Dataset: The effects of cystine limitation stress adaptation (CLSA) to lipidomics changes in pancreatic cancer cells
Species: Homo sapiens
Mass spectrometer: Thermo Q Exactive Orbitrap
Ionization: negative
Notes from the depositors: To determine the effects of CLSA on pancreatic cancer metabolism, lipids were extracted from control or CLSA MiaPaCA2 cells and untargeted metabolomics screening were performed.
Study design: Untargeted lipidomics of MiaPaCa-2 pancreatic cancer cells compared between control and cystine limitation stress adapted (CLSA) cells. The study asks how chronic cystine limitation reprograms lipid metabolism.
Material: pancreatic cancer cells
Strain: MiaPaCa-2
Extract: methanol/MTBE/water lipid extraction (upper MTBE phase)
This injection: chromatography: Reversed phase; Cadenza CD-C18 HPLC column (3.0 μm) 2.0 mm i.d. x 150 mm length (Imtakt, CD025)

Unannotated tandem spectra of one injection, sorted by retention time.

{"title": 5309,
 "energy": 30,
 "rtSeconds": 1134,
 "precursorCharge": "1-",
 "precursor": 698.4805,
 "peak_list": [[267.2328, 100], [255.2331, 36], [135.9814, 5]]}

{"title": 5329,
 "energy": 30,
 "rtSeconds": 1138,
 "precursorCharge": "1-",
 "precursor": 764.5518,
 "peak_list": [[329.2487, 8], [303.2331, 67], [281.2486, 48], [269.2486, 16], [259.2427, 7], [255.2331, 100], [241.2176, 93], [227.2020, 17], [196.0386, 4], [168.0439, 5], [140.0128, 7]]}

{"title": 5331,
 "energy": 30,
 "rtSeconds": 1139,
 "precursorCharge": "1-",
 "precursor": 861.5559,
 "peak_list": [[861.5560, 8], [579.2948, 10], [417.2415, 16], [297.0381, 7], [282.2520, 5], [281.2486, 100], [241.0121, 42], [223.0017, 11], [152.9967, 17], [78.9593, 9]]}

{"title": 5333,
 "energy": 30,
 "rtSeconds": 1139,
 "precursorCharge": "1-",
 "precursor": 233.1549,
 "peak_list": [[233.1550, 100], [83.0506, 1]]}

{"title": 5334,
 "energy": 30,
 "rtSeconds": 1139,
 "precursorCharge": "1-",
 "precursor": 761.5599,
 "peak_list": [[701.5625, 5], [252.2053, 10], [251.2018, 22], [61.9882, 100]]}

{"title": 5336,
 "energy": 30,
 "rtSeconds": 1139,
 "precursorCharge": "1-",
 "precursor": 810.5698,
 "peak_list": [[464.3145, 13], [446.3036, 4], [304.2365, 5], [303.2331, 100], [283.2640, 6], [259.2431, 7], [152.9966, 4]]}

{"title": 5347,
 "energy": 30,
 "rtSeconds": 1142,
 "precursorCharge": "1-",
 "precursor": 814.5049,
 "peak_list": [[691.3763, 7], [630.6858, 7], [436.2823, 44], [418.2736, 26], [384.2083, 7], [345.0233, 7], [327.2331, 100], [304.2357, 12], [303.2324, 8], [283.2430, 67], [229.1962, 14], [223.8986, 7], [149.1914, 6], [140.0130, 9], [128.0580, 5], [122.9155, 6], [112.9865, 6], [111.9150, 6], [104.9772, 6], [87.8937, 6], [68.9958, 11]]}

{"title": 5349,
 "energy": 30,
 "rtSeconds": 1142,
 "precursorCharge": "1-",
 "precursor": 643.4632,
 "peak_list": [[643.4606, 6], [375.2214, 5], [267.2328, 49], [255.2331, 100]]}

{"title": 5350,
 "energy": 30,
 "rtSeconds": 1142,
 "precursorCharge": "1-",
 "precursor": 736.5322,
 "peak_list": [[424.2840, 16], [406.2719, 5], [329.2488, 100], [285.2583, 5], [227.2023, 6]]}

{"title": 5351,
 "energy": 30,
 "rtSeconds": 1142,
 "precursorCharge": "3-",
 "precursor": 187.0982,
 "peak_list": [[187.0982, 100], [143.0722, 14], [126.1014, 3], [125.0981, 68], [125.0617, 4], [99.9268, 3], [97.2632, 3], [59.0136, 4]]}

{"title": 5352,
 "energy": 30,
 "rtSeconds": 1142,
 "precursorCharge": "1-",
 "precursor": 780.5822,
 "peak_list": [[604.0657, 4], [482.3247, 7], [466.3325, 5], [271.2277, 20], [255.2331, 100], [226.0366, 4], [59.0136, 8]]}

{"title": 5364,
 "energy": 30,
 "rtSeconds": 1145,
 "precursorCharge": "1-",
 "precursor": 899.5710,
 "peak_list": [[899.5712, 18], [579.2949, 18], [551.6678, 6], [455.3396, 4], [417.2413, 21], [320.2677, 5], [319.2645, 100], [305.2483, 9], [297.0379, 17], [295.2643, 19], [281.2486, 96], [241.0123, 61], [223.0019, 20], [190.1214, 4], [152.9966, 35], [78.9592, 8]]}

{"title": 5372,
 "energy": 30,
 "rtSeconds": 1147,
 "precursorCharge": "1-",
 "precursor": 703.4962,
 "peak_list": [[267.2328, 100], [255.2331, 35]]}

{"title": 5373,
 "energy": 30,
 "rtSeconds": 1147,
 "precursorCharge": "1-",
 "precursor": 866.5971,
 "peak_list": [[520.3387, 8], [303.2331, 100], [295.2644, 69], [269.2477, 6], [259.2432, 8], [168.0438, 10]]}

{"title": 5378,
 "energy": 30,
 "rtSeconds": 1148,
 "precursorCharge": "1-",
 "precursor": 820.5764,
 "peak_list": [[750.9326, 9], [583.3534, 9], [562.3149, 9], [560.7823, 8], [558.6346, 8], [537.9109, 9], [377.2473, 12], [327.8832, 9], [282.2529, 9], [281.2486, 100], [274.8525, 8], [255.2341, 9], [253.2173, 16], [167.9468, 7], [127.0576, 8], [78.9594, 16], [62.9851, 8], [62.9356, 8], [59.9528, 8]]}

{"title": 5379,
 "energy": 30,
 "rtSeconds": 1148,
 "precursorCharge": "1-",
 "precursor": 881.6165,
 "peak_list": [[789.0790, 9], [749.9734, 7], [729.5126, 7], [656.3496, 7], [610.9487, 7], [511.3661, 7], [441.2143, 6], [360.2997, 31], [359.2949, 29], [333.2794, 8], [307.2637, 12], [280.2357, 16], [279.2331, 33], [254.2202, 44], [253.2175, 100], [226.0930, 7], [208.0420, 7], [188.2440, 7], [175.9647, 7], [152.0151, 7], [86.8744, 6], [85.9328, 7]]}

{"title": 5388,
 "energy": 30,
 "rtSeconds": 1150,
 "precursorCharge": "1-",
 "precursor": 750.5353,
 "peak_list": [[690.5668, 78], [689.5630, 28], [662.3623, 4], [303.2328, 15], [257.7916, 4], [255.2333, 12], [227.2016, 6], [169.0479, 5], [168.0439, 100], [78.9594, 33]]}

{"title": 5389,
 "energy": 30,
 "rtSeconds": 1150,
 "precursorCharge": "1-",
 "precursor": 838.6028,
 "peak_list": [[492.3463, 15], [304.2365, 5], [303.2331, 100], [282.2520, 6], [281.2486, 4], [259.2432, 10], [255.2331, 6], [241.0122, 6]]}

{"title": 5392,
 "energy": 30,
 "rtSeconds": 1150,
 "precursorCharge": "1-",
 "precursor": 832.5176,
 "peak_list": [[267.2329, 100], [255.2331, 39], [146.0257, 8]]}

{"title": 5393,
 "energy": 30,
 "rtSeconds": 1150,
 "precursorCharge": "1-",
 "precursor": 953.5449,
 "peak_list": [[885.5548, 56], [599.3211, 10], [581.3117, 23], [419.2574, 32], [315.0490, 4], [304.2368, 4], [303.2332, 100], [297.0386, 9], [283.2644, 79], [259.2431, 8], [259.0221, 10], [241.0122, 84], [223.0021, 17], [152.9967, 25], [78.9594, 18]]}

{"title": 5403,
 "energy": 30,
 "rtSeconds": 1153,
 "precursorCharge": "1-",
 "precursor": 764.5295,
 "peak_list": [[733.9311, 5], [632.8594, 4], [329.2487, 4], [303.2333, 79], [281.2487, 56], [259.2428, 5], [255.2332, 59], [241.2176, 100], [228.2050, 6], [227.2022, 16], [140.0126, 5]]}

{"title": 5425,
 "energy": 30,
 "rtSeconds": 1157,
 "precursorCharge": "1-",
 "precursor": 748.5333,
 "peak_list": [[689.5637, 4], [438.2993, 73], [420.2889, 27], [327.2332, 100], [283.2432, 82], [282.2521, 55], [281.2486, 78], [256.2365, 22], [255.2331, 33], [249.1865, 4], [229.1964, 18], [177.1656, 5], [168.0438, 5], [152.9967, 11], [140.0128, 8], [135.1189, 4], [78.9593, 7], [59.0136, 16]]}

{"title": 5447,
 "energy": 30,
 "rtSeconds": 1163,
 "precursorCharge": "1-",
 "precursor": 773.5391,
 "peak_list": [[281.2487, 100], [152.9968, 8]]}

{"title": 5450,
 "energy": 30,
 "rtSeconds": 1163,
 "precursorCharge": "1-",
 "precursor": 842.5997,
 "peak_list": [[359.2961, 9], [307.2645, 25], [303.2337, 16], [295.2644, 51], [293.2486, 55], [281.2486, 52], [280.2362, 6], [279.2331, 100], [267.2330, 52], [253.2170, 11], [224.0698, 8], [168.0438, 9]]}

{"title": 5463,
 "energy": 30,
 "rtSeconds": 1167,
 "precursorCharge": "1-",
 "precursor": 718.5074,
 "peak_list": [[255.2331, 100]]}

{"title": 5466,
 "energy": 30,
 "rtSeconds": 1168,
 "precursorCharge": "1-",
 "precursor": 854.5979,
 "peak_list": [[331.2645, 62], [305.2489, 5], [281.2487, 7], [255.2331, 100], [168.0439, 5]]}

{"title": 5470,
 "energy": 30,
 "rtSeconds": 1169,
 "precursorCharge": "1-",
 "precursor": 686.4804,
 "peak_list": [[255.2331, 100]]}

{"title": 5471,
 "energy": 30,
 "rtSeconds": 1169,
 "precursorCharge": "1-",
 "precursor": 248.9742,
 "peak_list": [[248.9733, 100], [228.9897, 1], [70.1022, 1]]}

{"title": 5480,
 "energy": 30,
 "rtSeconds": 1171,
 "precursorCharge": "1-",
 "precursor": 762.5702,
 "peak_list": [[466.3306, 7], [253.2174, 100]]}

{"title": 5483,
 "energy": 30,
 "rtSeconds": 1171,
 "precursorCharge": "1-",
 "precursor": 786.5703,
 "peak_list": [[464.3154, 6], [446.3048, 4], [281.2486, 26], [279.2329, 100], [255.2329, 5], [152.9967, 17], [78.9593, 9]]}
